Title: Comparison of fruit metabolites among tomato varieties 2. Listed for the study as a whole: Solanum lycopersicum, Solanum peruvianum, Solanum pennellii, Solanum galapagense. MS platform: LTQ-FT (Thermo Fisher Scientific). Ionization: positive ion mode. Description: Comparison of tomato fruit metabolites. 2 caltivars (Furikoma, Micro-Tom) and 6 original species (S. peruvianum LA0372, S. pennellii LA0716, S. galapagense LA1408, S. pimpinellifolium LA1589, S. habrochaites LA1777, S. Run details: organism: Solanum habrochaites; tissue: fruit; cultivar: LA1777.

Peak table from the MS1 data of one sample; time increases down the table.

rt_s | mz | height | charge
2744 | 345.283 | 7.8e3 | -
2744 | 758.508 | 6.1e3 | -
2744 | 810.460 | 5.2e3 | -
2746 | 1008.602 | 3.5e4 | -
2746 | 1367.857 | 1.7e4 | -
2746 | 401.320 | 1.5e4 | -
2746 | 1071.861 | 1.1e4 | -
2746 | 239.212 | 7.6e3 | -
2748 | 308.001 | 2.5e4 | -
2748 | 810.900 | 2.1e4 | -
2748 | 338.342 | 1.6e4 | -
2748 | 610.296 | 1.5e4 | -
2748 | 1103.710 | 1.5e4 | -
2748 | 540.939 | 1.1e4 | -
2755 | 753.556 | 1.8e4 | -
2755 | 546.402 | 1.1e4 | -
2757 | 309.999 | 2.4e4 | -
2757 | 1070.861 | 1.6e4 | -
2757 | 591.501 | 1.4e4 | -
2759 | 810.437 | 9.2e3 | -
2759 | 761.609 | 8.5e3 | -
2759 | 378.020 | 6.9e3 | -
2760 | 818.918 | 9.3e3 | -
2762 | 1124.647 | 7.0e3 | -
2762 | 610.305 | 6.4e3 | -
2764 | 915.608 | 1.2e4 | -
2766 | 235.176 | 1.1e4 | -
2766 | 541.618 | 1.1e4 | -
2772 | 541.283 | 3.4e4 | -
2772 | 1368.862 | 1.6e4 | -
2774 | 1366.852 | 2.6e4 | -
2774 | 249.206 | 1.6e4 | -
2774 | 1139.617 | 9.2e3 | -
2774 | 744.556 | 7.8e3 | -
2778 | 376.051 | 6.9e3 | -
2779 | 803.500 | 3.4e4 | 1
2779 | 448.307 | 1.4e4 | -
2779 | 377.046 | 8.1e3 | -
2781 | 838.536 | 2.1e4 | -
2781 | 610.264 | 6.6e3 | -
2783 | 401.327 | 1.2e4 | -
2784 | 759.592 | 1.6e4 | -
2786 | 309.998 | 2.2e4 | -
2786 | 1368.886 | 1.1e4 | -
2786 | 235.219 | 4.2e3 | -
2787 | 610.297 | 1.3e4 | -
2787 | 609.312 | 9.5e3 | -
2792 | 308.001 | 2.8e4 | -
2792 | 1101.665 | 8.6e3 | -
2794 | 345.228 | 1.7e4 | -
2794 | 760.603 | 1.7e4 | 1
2794 | 236.178 | 7.6e3 | -
2794 | 757.543 | 7.2e3 | -
2794 | 758.617 | 4.3e3 | -
2796 | 716.540 | 2.2e4 | 1
2796 | 818.917 | 9.0e3 | -
2797 | 249.206 | 1.6e4 | -
2797 | 376.023 | 6.5e3 | -
2799 | 716.509 | 4.1e4 | -
2799 | 759.558 | 2.3e4 | -
2799 | 308.001 | 2.3e4 | -
2799 | 1102.666 | 8.3e3 | -
2800 | 376.050 | 7.9e3 | -
2802 | 266.233 | 1.7e4 | -
2802 | 470.358 | 1.1e4 | -
2802 | 1103.710 | 1.1e4 | -
2804 | 309.999 | 2.3e4 | -
2804 | 810.385 | 9.2e3 | -
2805 | 716.551 | 1.1e4 | -
2805 | 380.043 | 8.0e3 | -
2808 | 249.207 | 1.0e4 | -
2810 | 378.040 | 4.9e4 | -
2810 | 712.542 | 2.2e4 | -
2810 | 939.557 | 1.6e4 | 1
2810 | 541.275 | 8.1e3 | -
2813 | 540.604 | 1.6e4 | -
2813 | 609.240 | 5.5e3 | -
2816 | 760.605 | 1.4e4 | -
2819 | 469.348 | 6.9e3 | -
2821 | 426.332 | 2.0e4 | -
2821 | 403.234 | 1.6e4 | -
2821 | 726.363 | 1.1e4 | -
2821 | 470.358 | 8.8e3 | -
2821 | 810.381 | 8.6e3 | -
2821 | 717.544 | 7.6e3 | -
2821 | 381.031 | 5.8e3 | -
2821 | 740.463 | 5.8e3 | -
2822 | 1123.642 | 2.0e4 | -
2822 | 474.323 | 1.4e4 | -
2824 | 308.001 | 2.4e4 | -
2824 | 376.023 | 7.8e3 | -
2826 | 249.206 | 1.5e4 | -
2826 | 235.175 | 8.5e3 | -
2826 | 378.020 | 6.7e3 | -
2829 | 377.048 | 7.4e3 | -
2829 | 327.272 | 7.1e3 | -
2829 | 609.312 | 6.9e3 | -
2833 | 726.362 | 9.5e3 | -
2835 | 427.341 | 4.2e4 | -
2835 | 1035.625 | 2.1e4 | -
2835 | 376.050 | 9.5e3 | -
2836 | 760.605 | 1.0e4 | -
2840 | 609.293 | 3.8e4 | -
2840 | 1034.623 | 3.3e4 | -
2840 | 760.560 | 1.7e4 | -
2840 | 426.344 | 7.9e3 | -
2841 | 1366.869 | 1.0e4 | -
2841 | 378.047 | 8.8e3 | -
2843 | 427.334 | 5.9e3 | -
2844 | 378.040 | 5.0e4 | -
2844 | 540.605 | 1.2e4 | 3
2844 | 1101.664 | 8.6e3 | -
2844 | 609.241 | 7.9e3 | -
2844 | 1272.739 | 7.9e3 | -
2846 | 380.029 | 3.1e4 | -
2846 | 718.533 | 3.0e4 | -
2846 | 698.561 | 2.7e4 | -
2846 | 309.998 | 2.4e4 | -
2846 | 757.544 | 7.9e3 | -
2846 | 758.508 | 5.2e3 | -
2847 | 742.535 | 5.1e4 | -
2847 | 1367.856 | 1.5e4 | 1
2847 | 382.024 | 5.1e3 | -
2849 | 382.030 | 1.4e4 | -
2854 | 541.618 | 9.4e3 | -
2855 | 1103.710 | 1.2e4 | -
2855 | 380.043 | 8.9e3 | -
2857 | 1367.873 | 1.4e4 | -
2857 | 741.495 | 1.0e4 | -
2857 | 811.909 | 5.6e3 | -
2858 | 758.544 | 2.3e4 | -
2858 | 699.563 | 1.3e4 | -
2860 | 740.463 | 6.8e3 | -
2863 | 740.553 | 1.7e4 | -
2863 | 249.207 | 1.2e4 | -
2863 | 311.995 | 5.6e3 | -
2864 | 740.508 | 5.9e4 | 1
2864 | 309.999 | 2.3e4 | -
2864 | 717.513 | 1.8e4 | -
2864 | 1123.643 | 9.5e3 | -
2866 | 740.541 | 3.1e4 | -
2866 | 726.363 | 1.2e4 | -
2866 | 717.543 | 8.6e3 | -
2866 | 236.186 | 8.1e3 | -
2868 | 811.402 | 1.0e4 | -
2868 | 610.263 | 5.8e3 | -
2871 | 376.023 | 9.6e3 | -
2871 | 235.175 | 7.2e3 | -
2872 | 747.511 | 3.5e4 | -
2872 | 764.536 | 3.2e4 | -
2874 | 1495.780 | 1.2e4 | -
2877 | 309.998 | 2.0e4 | -
2877 | 748.515 | 1.7e4 | -
2877 | 469.348 | 1.1e4 | -
2877 | 757.544 | 8.7e3 | -
2879 | 716.509 | 4.2e4 | -
2879 | 585.455 | 3.9e4 | 1
2879 | 266.233 | 1.7e4 | -
2879 | 609.241 | 5.4e3 | -
2880 | 758.555 | 4.4e4 | -
2880 | 765.541 | 1.5e4 | -
2880 | 760.604 | 1.4e4 | -
2880 | 1271.738 | 1.4e4 | -
2880 | 610.297 | 1.2e4 | -
2880 | 1103.712 | 1.1e4 | -
2883 | 376.050 | 5.9e3 | -
2885 | 760.560 | 1.4e4 | -
2885 | 379.044 | 5.3e3 | -
2888 | 761.575 | 1.1e4 | -
2890 | 811.402 | 4.7e3 | -
2891 | 1495.779 | 1.0e4 | -
2893 | 1272.743 | 8.7e3 | -
2896 | 378.040 | 4.4e4 | -
2896 | 1367.871 | 1.0e4 | -
2897 | 309.999 | 2.1e4 | -
2897 | 379.035 | 1.3e4 | -
2897 | 741.556 | 8.3e3 | -
2899 | 420.276 | 1.5e4 | -
2899 | 741.512 | 1.1e4 | -
2899 | 759.594 | 7.6e3 | -
2899 | 311.996 | 5.3e3 | -
2899 | 810.883 | 4.8e3 | -
2904 | 382.030 | 2.1e4 | -
2904 | 611.277 | 9.0e3 | -
2907 | 372.286 | 2.7e4 | -
2907 | 610.264 | 8.1e3 | -
2907 | 378.020 | 7.2e3 | -
2909 | 980.574 | 3.2e4 | -
2909 | 540.604 | 1.3e4 | 3
2909 | 267.162 | 1.2e4 | -
2909 | 372.295 | 1.1e4 | -
2909 | 1139.618 | 8.7e3 | 1
2913 | 308.001 | 2.2e4 | -
2913 | 377.038 | 1.4e4 | -
2913 | 811.404 | 1.0e4 | -
2913 | 372.298 | 6.8e3 | -
2916 | 981.579 | 1.8e4 | -
2918 | 818.919 | 9.1e3 | -
2918 | 761.557 | 7.2e3 | -
2921 | 757.562 | 6.0e4 | -
2921 | 249.206 | 1.4e4 | -
2921 | 1368.872 | 1.3e4 | -
2921 | 658.512 | 1.1e4 | -
2921 | 697.487 | 9.0e3 | -
2921 | 378.170 | 5.1e3 | -
2923 | 380.040 | 7.2e3 | -
2926 | 1102.665 | 5.6e3 | -
2928 | 738.526 | 1.4e4 | -
2928 | 609.312 | 1.0e4 | -
2928 | 610.305 | 6.1e3 | -
2929 | 756.583 | 6.2e3 | -
2931 | 309.999 | 2.4e4 | -
2931 | 688.496 | 1.3e4 | -
2931 | 757.542 | 1.2e4 | -
2931 | 610.297 | 1.2e4 | -
2931 | 810.438 | 8.8e3 | 2
2932 | 380.029 | 2.8e4 | 1
2932 | 308.001 | 2.4e4 | -
2934 | 540.939 | 1.1e4 | -
2936 | 416.318 | 1.8e4 | -
2936 | 761.575 | 1.5e4 | -
2936 | 469.348 | 7.0e3 | -
2936 | 739.485 | 6.1e3 | -
2937 | 379.035 | 1.2e4 | -
2937 | 746.569 | 1.0e4 | -
2939 | 898.637 | 7.6e3 | -
2940 | 378.040 | 4.7e4 | -
2942 | 381.037 | 3.0e4 | -
2942 | 266.233 | 1.7e4 | -
2942 | 1024.593 | 1.0e4 | -
2942 | 609.241 | 8.8e3 | -
2942 | 258.660 | 8.4e3 | -
2945 | 760.605 | 1.3e4 | -
2945 | 380.042 | 6.4e3 | -
2947 | 309.999 | 1.8e4 | -
2947 | 249.206 | 1.8e4 | -
2947 | 700.539 | 1.6e4 | -
2947 | 1271.737 | 1.4e4 | -
2947 | 377.038 | 1.4e4 | -
2947 | 540.630 | 6.9e3 | -
2950 | 756.540 | 1.9e4 | -
2950 | 376.023 | 7.1e3 | -
2952 | 309.998 | 2.5e4 | -
2952 | 786.607 | 1.4e4 | -
2953 | 811.403 | 8.8e3 | -
2957 | 308.001 | 2.5e4 | -
2957 | 738.525 | 1.9e4 | -
2957 | 760.560 | 1.6e4 | -
2957 | 1103.710 | 1.3e4 | -
2957 | 702.540 | 1.1e4 | -
2957 | 810.566 | 6.4e3 | -
2958 | 1366.855 | 2.1e4 | -
2958 | 526.433 | 1.7e4 | -
2958 | 697.485 | 1.1e4 | -
2960 | 756.520 | 8.2e3 | -
2962 | 1271.731 | 9.6e3 | -
2962 | 1140.623 | 6.6e3 | -
2963 | 470.359 | 1.2e4 | -
2963 | 1123.723 | 1.0e4 | -
2963 | 738.537 | 1.0e4 | -
2963 | 1071.864 | 9.4e3 | -
2965 | 658.512 | 1.3e4 | -
2965 | 759.604 | 5.6e3 | -
2967 | 381.037 | 3.0e4 | -
2967 | 1123.643 | 1.9e4 | -
2967 | 760.605 | 1.1e4 | -
2967 | 759.592 | 8.2e3 | -
2967 | 811.440 | 5.1e3 | -
2968 | 380.042 | 8.9e3 | -
2968 | 235.175 | 8.2e3 | -
2970 | 377.038 | 1.6e4 | -
2970 | 1364.832 | 9.4e3 | -
2970 | 379.044 | 8.6e3 | -
2970 | 1139.618 | 8.6e3 | -
2970 | 761.559 | 6.4e3 | -
2972 | 758.555 | 3.6e4 | -
2972 | 1368.863 | 1.6e4 | -
2972 | 810.439 | 1.4e4 | -
2972 | 540.604 | 1.3e4 | -
2972 | 739.487 | 1.2e4 | -
2975 | 376.050 | 9.5e3 | -
2975 | 610.262 | 8.8e3 | -
2977 | 614.487 | 1.5e4 | -
2977 | 378.020 | 7.9e3 | -
2977 | 540.622 | 6.5e3 | -
2980 | 482.407 | 1.1e4 | -
2982 | 897.633 | 7.1e3 | -
2984 | 308.001 | 2.8e4 | -
2984 | 1103.710 | 9.8e3 | -
2984 | 697.485 | 9.1e3 | -
2985 | 810.399 | 2.0e4 | -
2985 | 382.030 | 1.7e4 | -
2985 | 610.297 | 1.4e4 | -
2985 | 1139.619 | 8.1e3 | -
2985 | 757.543 | 6.6e3 | -
2987 | 266.233 | 1.6e4 | -
2989 | 570.459 | 1.9e4 | -
2989 | 440.317 | 1.8e4 | -
2989 | 726.364 | 9.1e3 | -
2990 | 378.040 | 5.1e4 | -
2990 | 469.356 | 3.7e4 | -
2990 | 309.999 | 2.6e4 | -
2990 | 810.940 | 1.2e4 | -
2990 | 740.498 | 8.1e3 | -
2990 | 1124.603 | 4.0e3 | -
2992 | 759.593 | 8.8e3 | -
2992 | 782.552 | 7.2e3 | -
2994 | 1495.791 | 1.2e4 | -
2995 | 541.283 | 2.7e4 | -
2995 | 380.042 | 9.4e3 | -
2997 | 398.306 | 1.3e4 | -
2997 | 810.886 | 6.1e3 | -
2999 | 381.037 | 2.5e4 | -
2999 | 760.560 | 1.7e4 | -
2999 | 394.354 | 1.0e4 | -
3001 | 1103.712 | 9.8e3 | -
3001 | 808.554 | 9.8e3 | -
3001 | 376.023 | 7.2e3 | -
3004 | 526.433 | 1.7e4 | -
3008 | 1101.658 | 6.4e3 | -
3008 | 381.032 | 5.7e3 | -
3008 | 610.244 | 4.4e3 | -
3009 | 249.206 | 1.5e4 | -
3009 | 540.623 | 7.7e3 | -
3009 | 759.607 | 4.5e3 | -
3011 | 382.030 | 1.7e4 | -
3011 | 482.407 | 1.3e4 | -
3011 | 999.567 | 9.6e3 | -
3011 | 1367.843 | 8.0e3 | -
3011 | 379.044 | 7.4e3 | -
3011 | 611.277 | 7.2e3 | -
3013 | 391.285 | 3.3e4 | -
3013 | 761.574 | 9.2e3 | -
3013 | 1139.584 | 5.0e3 | -
3015 | 308.001 | 2.9e4 | -
3015 | 540.604 | 1.4e4 | 3
3015 | 236.188 | 6.8e3 | -
3018 | 457.345 | 2.0e4 | -
3018 | 810.886 | 7.3e3 | -
3018 | 379.030 | 6.3e3 | -
3020 | 422.307 | 4.4e4 | -
3020 | 1048.598 | 2.4e4 | -
3024 | 438.380 | 1.3e4 | -
3024 | 760.605 | 1.2e4 | -
3029 | 378.039 | 4.7e4 | -
3029 | 748.517 | 2.3e4 | -
3029 | 810.438 | 9.4e3 | -
3029 | 739.496 | 5.7e3 | -
3031 | 758.588 | 1.5e4 | -
3031 | 1253.545 | 9.3e3 | -
3031 | 611.278 | 8.0e3 | -
3031 | 757.542 | 6.9e3 | -
3034 | 553.264 | 1.3e4 | -
3036 | 760.559 | 1.3e4 | -
3036 | 818.416 | 1.1e4 | 2
3036 | 761.573 | 9.7e3 | -
3038 | 749.520 | 1.4e4 | -
3038 | 1103.709 | 1.4e4 | -
3038 | 697.485 | 1.3e4 | -
3040 | 786.607 | 1.4e4 | 1
3040 | 810.386 | 9.2e3 | -
3040 | 756.524 | 6.9e3 | -
3043 | 235.183 | 5.9e4 | -
3043 | 235.184 | 1.6e4 | -
3043 | 469.347 | 9.7e3 | -
3043 | 609.240 | 8.6e3 | -
3045 | 378.041 | 4.5e4 | -
3045 | 381.036 | 2.7e4 | -
3045 | 498.395 | 1.6e4 | -
3045 | 540.604 | 1.3e4 | -
3045 | 378.020 | 7.9e3 | -
3047 | 309.998 | 2.4e4 | -
3047 | 810.901 | 2.1e4 | -
3047 | 249.206 | 1.5e4 | -
3047 | 714.492 | 1.5e4 | -
3047 | 1139.618 | 8.8e3 | -
3054 | 714.524 | 9.1e3 | -
3058 | 811.403 | 8.6e3 | -
3060 | 311.996 | 1.1e4 | -
3060 | 761.574 | 9.2e3 | -
3060 | 376.050 | 7.0e3 | -
3063 | 1120.736 | 7.3e3 | -
3067 | 743.546 | 1.9e4 | -
3069 | 782.552 | 3.8e4 | -
3069 | 810.438 | 8.2e3 | -
3069 | 784.560 | 7.6e3 | -
3070 | 760.572 | 2.1e4 | -
3070 | 818.417 | 1.0e4 | -
3070 | 610.297 | 9.7e3 | -
3072 | 380.043 | 7.0e3 | -
3074 | 742.544 | 4.1e4 | -
3074 | 379.035 | 1.5e4 | -
3074 | 810.385 | 1.0e4 | -
3074 | 540.622 | 5.8e3 | -
3078 | 811.403 | 8.7e3 | -
3078 | 610.305 | 6.2e3 | -
3081 | 760.605 | 1.1e4 | -
3083 | 758.600 | 5.6e3 | -
3085 | 1139.616 | 1.0e4 | -
3088 | 291.196 | 3.5e4 | -
